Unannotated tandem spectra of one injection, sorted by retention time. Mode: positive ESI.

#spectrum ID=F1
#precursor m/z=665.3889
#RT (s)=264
665.3885|100
662.3798|42
662.8930|25
663.3842|21
215.1255|11
586.8551|9
586.3523|8
199.1328|7
195.1427|7
184.0757|6
133.0953|5
627.3615|5
663.3344|5
662.3160|5

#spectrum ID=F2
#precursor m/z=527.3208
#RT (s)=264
527.3184|100
525.2722|11
525.3092|10
209.1135|7
125.0976|7
139.1192|7
427.2319|6
215.1284|6
493.2773|5
201.1195|5
239.1623|5
390.1111|5
524.7805|5
375.1810|5

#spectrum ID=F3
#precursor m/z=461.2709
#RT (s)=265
461.2705|100
459.2554|8
205.1556|7
441.2521|7
429.2536|6
443.2598|6
293.2123|6
425.2556|6
127.0704|6
177.0558|6
260.1730|6
275.1306|6
413.2405|5
183.0809|5

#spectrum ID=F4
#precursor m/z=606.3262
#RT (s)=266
606.3230|100
215.1273|39
603.3175|36
201.1123|31
604.3401|28
603.8154|22
199.1282|21
603.3525|21
245.1378|14
297.1570|14
586.3266|12
594.3119|12
171.1043|11
227.1315|11

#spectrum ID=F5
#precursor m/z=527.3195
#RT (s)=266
527.3217|100
525.2818|24
371.2029|10
509.3123|10
133.0876|9
139.0774|7
199.1353|7
157.1228|7
177.1101|7
167.1046|6
335.1823|6
341.3091|5
426.2209|5
169.1221|5

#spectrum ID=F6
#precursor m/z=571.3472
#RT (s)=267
571.3427|100
569.3054|15
569.2639|12
568.2871|10
215.1281|8
187.1356|7
201.1117|5
323.1779|5
199.1341|4
473.2529|4
133.0849|4
202.1168|4
227.1279|4
569.8049|4

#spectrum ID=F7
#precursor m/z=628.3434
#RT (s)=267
628.3352|100
626.3417|40
201.1109|33
215.1292|32
625.3243|31
625.2829|25
89.0574|22
133.0874|15
625.8380|15
626.2875|14
257.1794|11
189.1111|10
289.1448|10
359.1815|10

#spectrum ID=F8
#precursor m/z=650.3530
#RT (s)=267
650.3459|100
648.3629|35
647.3422|30
647.8616|26
215.1292|14
125.0961|12
227.1235|11
287.1898|10
363.2158|10
349.2029|9
460.2733|9
329.1627|8
201.1168|8
199.1351|8

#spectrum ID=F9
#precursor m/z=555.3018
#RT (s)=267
555.3067|100
215.1296|28
553.3474|25
187.1306|22
552.7903|19
133.0861|19
552.3274|18
553.2540|17
552.2876|16
125.0981|16
201.1483|15
220.1748|15
535.3129|14
189.1093|13

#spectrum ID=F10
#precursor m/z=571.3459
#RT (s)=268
571.3462|100
569.2606|18
569.3345|12
215.1277|11
568.3181|5
89.0581|5
557.3403|5
493.2794|5
245.1375|5
553.3132|4
563.7870|4
187.1337|4
151.0767|3
568.7932|3

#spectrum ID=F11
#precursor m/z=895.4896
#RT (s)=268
895.4888|100
893.5248|16
891.5144|8
891.4595|6
529.0970|5
891.6016|5
892.4607|4
304.1871|4
892.5039|4
145.0819|4
169.1176|4
523.3608|4
122.0246|4
215.1275|4

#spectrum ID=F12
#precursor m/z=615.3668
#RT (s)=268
615.3721|100
613.3419|31
613.3160|27
215.1285|15
612.3273|12
125.0956|8
613.8316|6
485.2734|5
95.0826|4
364.1506|4
516.2862|4
612.8321|4
577.3548|4
599.3243|4

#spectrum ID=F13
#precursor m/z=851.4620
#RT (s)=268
851.4622|100
849.4716|9
847.4939|8
451.3040|6
847.4238|5
407.1347|5
848.5380|4
179.1016|4
415.1604|4
380.1665|4
848.4874|4
163.1081|3
165.0642|3
615.8027|3

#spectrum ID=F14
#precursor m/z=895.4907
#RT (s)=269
895.4880|100
893.5406|8
892.5350|6
893.4589|5
177.0512|4
851.9449|4
455.1912|3
891.5353|3
215.1372|3
892.4579|3
891.4666|3
563.3317|2
691.3126|2
349.1999|2

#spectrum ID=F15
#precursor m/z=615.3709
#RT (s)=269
615.3715|100
613.3185|26
612.3126|10
459.2641|8
613.8329|8
612.3541|7
169.1211|6
581.2969|6
215.1219|6
125.0915|5
181.0834|5
572.3484|5
120.0694|4
191.1031|4

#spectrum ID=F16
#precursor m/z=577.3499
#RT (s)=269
215.1245|100
575.3245|95
574.3403|71
187.1320|41
574.7972|37
216.1256|36
575.8053|35
143.1043|34
171.1003|33
575.3721|30
89.0585|29
197.1159|29
259.1415|27
574.2926|27

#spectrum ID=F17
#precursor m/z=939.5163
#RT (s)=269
939.5148|100
935.5566|9
936.5673|6
937.5570|5
215.1304|3
534.3037|3
751.4049|3
919.5234|3
675.0350|2
935.6335|2
216.1317|2
752.4232|2
337.2545|2
547.3052|2

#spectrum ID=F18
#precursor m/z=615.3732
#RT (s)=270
615.3649|100
613.3435|57
612.2971|18
215.1250|17
187.1327|14
613.8470|14
613.2777|14
612.3633|10
227.1417|10
125.0968|9
265.1643|9
399.2169|9
411.2048|9
459.2506|9

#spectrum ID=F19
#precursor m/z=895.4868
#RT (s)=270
895.4917|100
893.4758|7
893.4012|5
892.4764|4
503.3028|4
243.0438|3
803.9099|3
891.5588|3
184.0721|3
253.1679|3
216.1341|3
165.0943|3
327.1557|3
527.7147|3

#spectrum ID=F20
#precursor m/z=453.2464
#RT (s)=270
453.2427|100
451.2655|34
183.1051|24
153.0915|17
89.0610|14
161.0987|14
282.0934|14
451.2311|13
156.0279|13
251.1484|12
276.2140|12
292.1601|12
285.0229|11
173.0897|11

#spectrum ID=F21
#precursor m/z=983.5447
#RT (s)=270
983.5430|100
979.5867|5
979.5089|4
980.5683|3
795.4356|3
259.1525|3
981.6219|2
321.1213|2
365.1462|2
398.1935|2
981.5490|2
215.1188|2
469.2154|2
247.0193|1

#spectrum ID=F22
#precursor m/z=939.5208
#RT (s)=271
939.5233|100
937.5295|8
215.1282|7
935.6042|5
936.5215|5
935.5715|5
183.1031|4
493.2401|4
495.2538|3
310.1013|3
625.3129|3
497.0882|3
131.0851|3
151.0401|3

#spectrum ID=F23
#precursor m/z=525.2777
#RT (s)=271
525.2785|100
215.1280|83
522.2720|32
133.0847|22
522.7771|20
523.3431|14
199.1291|11
216.1360|10
523.2629|10
496.7789|9
205.0455|9
278.6931|9
522.3326|9
259.1567|8

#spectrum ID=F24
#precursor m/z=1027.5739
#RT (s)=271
1027.5714|100
215.1261|8
1023.6119|4
1024.5848|3
1025.5918|3
1024.6316|3
934.5298|2
133.0838|2
197.1179|2
1023.6885|2
289.1177|2
839.4525|2
359.2018|2
201.1598|2

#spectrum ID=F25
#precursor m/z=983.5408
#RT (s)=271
983.5489|100
215.1345|7
979.6260|6
980.5834|5
259.1595|5
981.6174|5
979.5839|4
981.5162|4
981.5632|4
269.1356|3
529.3589|3
751.8878|3
180.0655|3
254.0305|3

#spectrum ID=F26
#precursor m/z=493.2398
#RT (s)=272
493.2440|100
491.3035|41
491.2668|23
233.0804|19
475.2402|17
249.1087|17
149.0971|16
491.2269|15
237.1544|15
258.1468|15
385.2532|14
213.1560|13
93.0685|13
123.0470|13

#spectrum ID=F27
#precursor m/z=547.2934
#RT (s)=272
547.2900|100
215.1273|49
544.2825|30
545.2913|21
544.7875|19
133.0851|11
171.1022|11
216.1290|10
177.1122|9
189.1109|8
121.0765|8
279.1542|6
303.1740|6
259.1582|5

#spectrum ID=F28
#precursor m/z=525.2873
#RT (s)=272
215.1290|100
525.2819|82
523.2742|45
522.2721|32
522.7892|29
133.0866|24
523.3306|23
165.0887|22
155.1029|20
327.1990|19
347.2079|19
89.0586|18
125.0932|17
261.1863|17

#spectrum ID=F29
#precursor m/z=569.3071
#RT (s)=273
569.3027|100
215.1279|55
567.3091|27
566.2866|18
125.0926|15
133.0863|14
189.1149|14
566.8116|11
567.3649|11
549.3041|10
303.1818|10
171.1004|9
189.0426|9
177.1232|9

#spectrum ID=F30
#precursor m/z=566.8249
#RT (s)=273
215.1278|100
564.3694|48
563.3749|47
171.1001|25
177.1096|19
549.3087|18
259.1572|18
189.1124|16
303.1783|15
153.0916|14
89.0576|14
347.2029|13
87.0428|13
199.1336|13

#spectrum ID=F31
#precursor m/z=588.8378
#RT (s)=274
215.1292|100
171.1007|19
216.1317|15
497.2945|12
571.3127|11
189.1124|11
586.0515|11
587.2834|10
121.0691|10
486.7729|10
199.1359|9
259.1529|9
89.0572|9
571.8241|9

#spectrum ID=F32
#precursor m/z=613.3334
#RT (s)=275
613.3314|100
215.1283|53
610.8241|20
610.3220|17
611.3435|16
171.1035|12
133.0835|8
89.0567|8
508.2897|7
259.1564|6
216.1305|6
303.1803|6
177.1129|5
125.0952|5

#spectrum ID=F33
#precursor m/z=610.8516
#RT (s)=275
215.1285|100
125.0946|14
89.0575|13
216.1329|12
609.3187|12
171.1023|9
608.3462|9
508.2879|9
540.2970|8
303.1783|8
593.8247|8
607.3121|7
133.0851|7
227.1264|7

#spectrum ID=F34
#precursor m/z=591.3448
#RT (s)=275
215.1252|100
589.3399|38
216.1313|24
588.3131|23
171.1020|23
177.1137|21
588.8192|18
125.0940|16
259.1565|15
573.3187|13
245.1340|13
146.1002|11
347.2059|11
571.3226|11

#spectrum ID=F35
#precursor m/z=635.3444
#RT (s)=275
635.3450|100
215.1277|34
632.8604|24
633.3596|22
632.3373|18
133.0839|9
615.3474|8
189.0438|7
125.0953|6
631.8527|6
199.1318|6
165.0904|5
303.1865|4
255.1521|4

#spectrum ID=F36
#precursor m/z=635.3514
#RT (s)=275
635.3472|100
215.1268|92
632.3375|23
632.8574|22
633.3535|19
216.1350|13
530.3016|9
171.1016|9
125.0955|8
615.3395|8
479.2880|8
615.8494|7
133.0875|7
259.1548|7

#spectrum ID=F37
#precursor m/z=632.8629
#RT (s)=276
215.1278|100
632.8580|33
631.3597|26
133.0829|19
216.1310|15
303.1861|15
89.0577|12
629.3336|12
177.1134|12
125.0898|11
617.3607|10
615.3485|10
259.1551|10
435.2512|10

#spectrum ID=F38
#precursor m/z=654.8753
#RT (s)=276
215.1278|100
654.8746|53
133.0875|23
653.3676|19
652.3565|18
653.3156|16
125.0937|15
89.0580|15
197.1199|14
199.1316|13
637.3629|13
101.0566|12
177.1121|12
216.1338|12

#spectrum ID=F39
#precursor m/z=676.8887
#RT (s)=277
215.1281|100
676.8945|31
675.3855|25
89.0583|20
216.1305|18
303.1809|16
125.0930|13
674.3864|12
259.1536|12
673.3585|11
674.9178|9
657.3789|9
347.2017|8
197.1157|8

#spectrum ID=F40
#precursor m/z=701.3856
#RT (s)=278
701.3821|100
215.1272|67
699.4036|30
698.3648|19
698.8883|19
133.0842|18
699.3539|12
125.0980|11
690.4002|10
216.1330|9
87.0413|9
171.1083|7
373.2341|7
584.3378|7

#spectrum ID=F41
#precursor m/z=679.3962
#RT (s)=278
215.1296|100
676.8707|51
133.0864|36
677.3956|34
177.1109|31
677.3721|30
216.1313|23
303.1793|19
677.3314|19
677.8941|19
197.1283|17
125.0951|17
213.1477|16
441.2608|15

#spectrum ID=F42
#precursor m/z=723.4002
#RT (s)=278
723.3936|100
215.1286|84
720.9170|52
720.3912|39
721.4274|38
721.3915|28
133.0873|23
184.0739|14
303.1794|12
578.7643|10
259.1440|10
618.8496|10
703.3829|9
719.4433|9

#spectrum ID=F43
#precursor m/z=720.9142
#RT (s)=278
215.1287|100
720.9116|57
133.0883|32
171.1367|31
717.4203|30
189.1130|25
718.4515|24
199.1326|23
335.1823|23
134.0888|21
718.4085|21
89.0588|20
718.3442|19
718.9539|19

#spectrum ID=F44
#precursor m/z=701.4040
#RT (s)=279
215.1293|100
699.4023|72
698.9075|45
171.1373|44
699.8727|42
184.0704|37
199.1342|36
259.1510|35
216.1338|31
133.0863|28
347.2065|25
669.3491|22
421.2275|20
151.1135|19

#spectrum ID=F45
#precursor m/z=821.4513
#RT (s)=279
821.4521|100
215.1281|24
819.4726|13
817.5081|12
818.4921|12
819.4261|12
389.2038|7
184.0756|7
818.9663|7
645.8040|6
143.1047|6
776.2377|6
318.1545|6
405.9843|6

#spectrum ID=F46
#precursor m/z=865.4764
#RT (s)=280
865.4837|100
863.4760|14
215.1283|12
862.4776|10
861.4593|9
216.1364|8
862.5447|7
229.1426|7
105.0345|6
218.0764|6
861.5538|6
517.2404|5
613.3129|5
146.0923|5

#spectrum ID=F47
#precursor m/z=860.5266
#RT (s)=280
215.1278|100
857.5095|99
858.5184|42
860.5237|38
857.4479|24
259.1547|22
177.1111|16
303.1830|14
216.1308|12
285.1809|12
794.3676|11
194.1214|11
857.3169|11
543.9000|11

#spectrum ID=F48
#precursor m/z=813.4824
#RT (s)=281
813.4835|100
184.0737|25
811.4246|14
809.4276|12
215.1246|9
811.9622|8
810.5152|7
155.1036|6
131.0703|5
776.3480|5
777.9730|5
809.9663|5
219.0567|4
566.7357|4

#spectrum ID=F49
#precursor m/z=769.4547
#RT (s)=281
769.4579|100
767.4106|21
766.9264|9
766.3973|8
766.4481|8
229.1413|7
750.4164|7
355.1774|7
767.9286|7
143.0863|7
89.0573|6
184.0756|6
347.1322|6
417.2839|6

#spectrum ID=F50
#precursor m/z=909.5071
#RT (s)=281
909.5081|100
905.5596|21
907.5212|17
301.1047|15
906.5169|13
905.4694|11
905.5168|11
213.0931|10
796.3994|10
295.1198|9
245.0702|9
281.0684|9
436.2535|8
243.0351|8

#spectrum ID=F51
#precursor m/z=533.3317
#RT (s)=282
531.2936|100
515.3173|98
125.0952|94
373.2214|85
387.2417|80
184.0736|79
227.1273|62
369.2318|58
530.3060|58
530.2451|36
531.7982|36
497.3065|33
501.2927|33
97.0980|31

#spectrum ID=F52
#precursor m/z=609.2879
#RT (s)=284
609.2917|100
607.3185|13
215.1270|9
606.3245|9
209.0839|8
423.1970|8
435.1962|8
133.0848|5
187.1318|5
209.1315|5
607.3909|5
606.4069|4
161.0971|4
605.8408|4

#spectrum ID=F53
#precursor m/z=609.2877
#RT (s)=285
609.2890|100
607.3400|18
199.1214|11
356.6772|8
421.1776|8
171.1026|8
418.2195|8
187.1326|7
189.1097|7
181.0861|7
423.1926|7
605.8278|7
601.3591|6
123.0474|6

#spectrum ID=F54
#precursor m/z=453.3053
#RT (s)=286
171.1364|100
451.2674|40
179.1094|20
451.3463|20
172.1408|16
433.2275|14
183.1440|12
440.6859|11
195.1153|11
133.0825|11
215.1609|10
379.2661|10
450.2703|10
89.0581|10

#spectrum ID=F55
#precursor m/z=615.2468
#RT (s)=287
615.2447|100
613.3475|42
613.2474|34
261.0462|27
612.3440|25
599.3016|20
227.1248|19
199.1351|18
245.1383|18
303.0502|18
171.1056|17
612.2980|14
317.0737|13
225.0216|13

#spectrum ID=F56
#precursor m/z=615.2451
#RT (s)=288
613.3474|100
615.2413|89
261.0429|80
171.1378|53
227.1303|43
299.0558|40
612.3520|37
89.0580|33
215.1305|32
133.0842|30
335.2282|30
612.3256|30
243.0291|29
199.1352|29

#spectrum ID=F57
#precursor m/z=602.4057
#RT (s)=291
599.3380|100
600.3461|59
215.1212|35
227.1303|32
95.0872|30
323.2661|29
600.2799|29
171.1371|28
599.4398|26
585.3823|25
189.1125|23
175.1298|23
600.8061|23
259.1518|21

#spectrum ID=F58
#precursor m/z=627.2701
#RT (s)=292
627.2720|100
624.0319|64
439.1639|27
227.1306|20
625.3611|20
453.1884|16
245.0721|15
231.0538|14
213.1111|12
457.1856|11
440.1653|11
401.1459|11
213.0414|11
215.1251|11

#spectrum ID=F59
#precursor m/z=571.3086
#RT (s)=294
569.3271|100
227.1293|26
568.3351|20
89.0571|19
569.2599|19
199.1339|16
409.2156|15
215.1293|14
171.1022|12
245.1356|11
385.2198|11
367.2444|11
193.1176|10
568.2833|10

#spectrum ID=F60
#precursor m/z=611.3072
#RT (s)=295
611.3066|100
215.1287|12
609.3241|10
423.2056|8
437.2196|6
608.3130|5
607.8397|5
608.3542|5
125.0978|4
591.8586|4
608.3969|4
383.1989|4
595.3608|4
592.8433|4

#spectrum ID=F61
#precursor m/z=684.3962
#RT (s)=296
684.3962|100
681.3418|66
215.1283|41
682.3417|34
199.1398|25
682.4103|23
681.8715|23
437.2468|18
261.0443|17
133.0949|15
159.0830|15
183.1342|15
321.2470|13
671.3652|13

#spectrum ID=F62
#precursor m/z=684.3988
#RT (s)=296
684.3998|100
681.3369|50
682.3480|49
215.1251|37
681.3824|34
227.1245|28
183.1002|19
681.4420|17
680.8838|16
682.3958|16
682.4639|16
239.1585|15
133.0855|14
497.2722|13

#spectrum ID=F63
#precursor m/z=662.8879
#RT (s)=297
660.3895|100
227.1282|97
215.1272|94
659.3765|80
662.8791|79
661.3242|50
644.3450|47
171.1377|44
608.3322|42
397.2235|42
181.1234|39
660.3462|39
199.1294|36
327.2019|33

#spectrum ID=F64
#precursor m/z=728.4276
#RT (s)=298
728.4226|100
726.3975|28
215.1234|26
725.9304|23
629.8574|18
339.2551|17
725.3689|15
235.1618|14
273.1645|14
475.2664|14
726.8917|14
133.1010|14
646.8470|13
724.4760|12

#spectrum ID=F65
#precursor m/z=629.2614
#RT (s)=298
629.2629|100
261.0416|38
227.1282|31
387.2351|30
243.0348|17
317.0695|16
469.1545|15
225.0234|13
299.0565|12
385.1287|12
215.1266|11
97.0986|11
627.2718|11
369.2307|11

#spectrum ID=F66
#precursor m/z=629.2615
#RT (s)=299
629.2635|100
299.0565|24
317.0717|24
627.3680|23
261.0434|22
469.1484|21
225.0199|19
627.2762|18
227.1286|16
243.0341|15
626.3316|14
228.1329|14
387.2405|13
442.1506|13

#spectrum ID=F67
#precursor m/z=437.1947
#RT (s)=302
437.1978|100
435.2720|18
412.1272|10
435.3129|7
303.1219|7
147.0825|7
412.1710|6
413.1284|6
203.9950|5
430.1323|5
199.1173|5
319.8893|5
289.1564|5
417.2781|5

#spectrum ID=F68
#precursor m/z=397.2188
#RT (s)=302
397.2200|100
171.1041|11
171.1374|11
133.9694|10
395.2462|9
350.1705|8
309.1796|8
311.1527|8
151.1106|7
277.2069|7
361.2758|7
366.9930|7
387.7102|7
289.1499|7

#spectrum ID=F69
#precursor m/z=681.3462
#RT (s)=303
681.3439|100
679.4538|49
678.3907|29
679.3695|23
227.1286|16
678.9099|13
493.2488|12
215.1280|11
176.1107|11
641.2612|11
185.1155|10
389.2420|9
343.1781|9
481.2603|8

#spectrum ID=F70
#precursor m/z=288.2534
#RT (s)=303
106.0849|100
288.2542|94
88.0745|48
227.1996|24
270.2410|14
228.2029|7
89.0780|4
107.0880|4
109.1001|3

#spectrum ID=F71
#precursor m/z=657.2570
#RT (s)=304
657.2617|100
227.1289|72
261.0429|63
469.1521|54
243.0308|51
413.1221|18
655.3660|17
225.0208|17
262.0427|13
471.2621|12
228.1344|12
654.3712|11
317.0682|10
279.0552|10

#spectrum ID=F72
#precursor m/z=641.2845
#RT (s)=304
641.2844|100
453.1820|34
227.1265|34
227.0578|17
471.1886|16
639.3629|12
89.0580|10
263.0801|9
455.2248|7
397.1627|7
229.1417|6
638.3060|6
454.1820|6
245.0693|6

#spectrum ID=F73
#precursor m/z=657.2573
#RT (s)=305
657.2568|100
227.1265|65
261.0424|63
469.1511|57
243.0331|41
413.1254|32
655.3845|29
225.0246|24
89.0583|22
654.4319|21
251.0372|20
133.0834|19
470.1629|17
655.3087|16

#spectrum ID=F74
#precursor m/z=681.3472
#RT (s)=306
679.4599|100
681.3447|58
679.3907|16
678.3911|15
678.8979|10
678.4620|7
493.2457|7
89.0564|7
679.3320|6
321.2427|6
171.1039|6
161.1342|6
131.0699|5
351.1590|5

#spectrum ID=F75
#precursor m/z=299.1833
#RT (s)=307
299.1832|100
281.2083|22
279.2332|16
253.1961|14
81.0660|11
99.0774|10
151.1533|9
297.1492|9
125.0915|7
297.2395|7
280.2366|7
291.1252|7
179.1114|6
109.1000|6

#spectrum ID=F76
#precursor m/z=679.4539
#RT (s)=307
679.4576|100
677.4586|16
676.3727|15
677.4060|14
677.3603|12
133.0851|12
227.1264|12
676.8723|10
171.1022|9
143.1074|9
675.8857|9
215.1236|9
335.2184|8
99.0778|8

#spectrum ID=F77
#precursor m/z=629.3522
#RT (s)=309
626.3332|100
215.1287|90
611.3477|72
627.3392|67
629.3481|55
387.2328|40
415.2256|40
387.2583|39
227.1284|38
299.1465|34
469.2410|32
133.0848|31
603.3188|30
626.3893|29

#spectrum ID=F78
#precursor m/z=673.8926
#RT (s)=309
215.1291|100
199.1298|71
133.0839|48
672.3612|47
89.0573|40
259.1511|39
671.3839|38
671.8683|36
163.1449|33
189.1137|33
259.0844|32
670.3859|32
659.3661|31
81.0713|30

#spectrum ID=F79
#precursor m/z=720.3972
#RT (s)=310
720.3972|100
215.1284|78
717.9094|40
717.4027|26
184.0728|26
717.4504|21
718.4218|21
199.1318|20
133.0946|15
293.2267|15
391.2347|13
687.3986|13
241.1400|13
716.3499|12

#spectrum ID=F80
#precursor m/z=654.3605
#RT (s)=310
215.1267|100
651.3784|39
651.3360|38
89.0583|31
199.1346|23
652.3751|21
184.0701|20
363.1563|18
216.1376|17
625.3791|17
644.3519|16
583.8203|16
592.3416|15
239.1324|14

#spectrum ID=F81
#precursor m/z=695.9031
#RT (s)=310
693.3745|100
215.1283|98
227.1287|69
694.3799|54
692.3665|38
692.4113|31
259.1534|30
693.4824|29
342.1647|28
335.2215|26
605.3460|26
371.2122|25
125.0938|25
321.2464|24

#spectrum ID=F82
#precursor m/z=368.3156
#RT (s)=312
368.3176|100
106.0856|91
268.2643|62
88.0725|26
95.0842|10
307.2706|7
119.0832|6
350.2843|6
209.0529|5
139.0780|5
293.2220|5
360.7078|5
267.1285|5
175.1151|5

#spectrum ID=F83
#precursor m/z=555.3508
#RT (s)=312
555.3491|100
553.3391|33
553.3155|25
171.1393|17
552.3174|14
553.2748|12
161.1299|11
537.3663|10
125.0945|10
519.3362|9
279.2225|9
537.3096|9
343.0062|9
536.3002|9

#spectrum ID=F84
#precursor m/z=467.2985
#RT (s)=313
467.2974|100
465.2789|8
465.2426|6
337.2021|5
107.0849|5
431.2771|5
295.2119|5
465.7643|5
140.1117|5
281.1331|4
293.2085|4
138.1254|4
279.0946|4
249.1495|4

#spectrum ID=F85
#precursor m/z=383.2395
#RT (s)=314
383.2391|100
368.3110|35
106.0837|27
381.2412|22
149.0965|15
263.1178|12
88.0764|12
163.0356|11
365.3275|11
305.1815|11
272.1401|11
247.0200|10
284.1225|10
99.9856|9

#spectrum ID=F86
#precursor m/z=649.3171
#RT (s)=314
649.3173|100
646.4252|39
647.3606|19
647.4130|13
215.1362|12
133.0892|11
199.1298|10
211.0962|9
611.2865|9
99.0420|9
461.2069|9
184.0959|8
228.1376|8
89.0584|8

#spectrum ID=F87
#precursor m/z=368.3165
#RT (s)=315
368.3183|100
106.0846|58
268.2617|24
88.0754|17
107.0898|7
307.2604|5
245.0744|4
357.6836|3
366.2006|3
203.0666|3
243.1995|3
81.0644|3
196.1719|3
99.0420|3

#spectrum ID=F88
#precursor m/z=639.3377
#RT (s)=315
639.3389|100
437.2120|19
636.3821|16
637.3412|14
133.0865|11
93.0662|9
227.1291|9
636.3510|9
227.0947|7
527.2597|7
637.8354|7
153.0942|7
605.4264|7
451.2325|7

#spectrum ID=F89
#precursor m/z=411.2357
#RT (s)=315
411.2330|100
409.3109|10
408.3121|7
211.0953|7
201.1518|6
409.2445|5
264.2810|5
213.0781|5
289.1364|4
383.1312|4
400.2131|4
323.1544|4
111.0840|4
263.0729|4

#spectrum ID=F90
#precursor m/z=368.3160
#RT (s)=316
368.3188|100
106.0844|45
268.2658|21
88.0738|16
107.0892|14
307.2633|8
125.0937|4
350.3048|4
147.1133|4
366.1962|3
366.1473|3
343.1762|3
133.1072|3
189.1124|3

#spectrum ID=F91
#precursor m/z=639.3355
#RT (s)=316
639.3423|100
637.3209|30
451.2316|27
636.8800|25
636.3929|21
89.0587|17
87.0421|15
133.0983|15
323.2624|15
620.3705|15
199.1373|14
311.2240|14
171.1393|13
261.0368|13
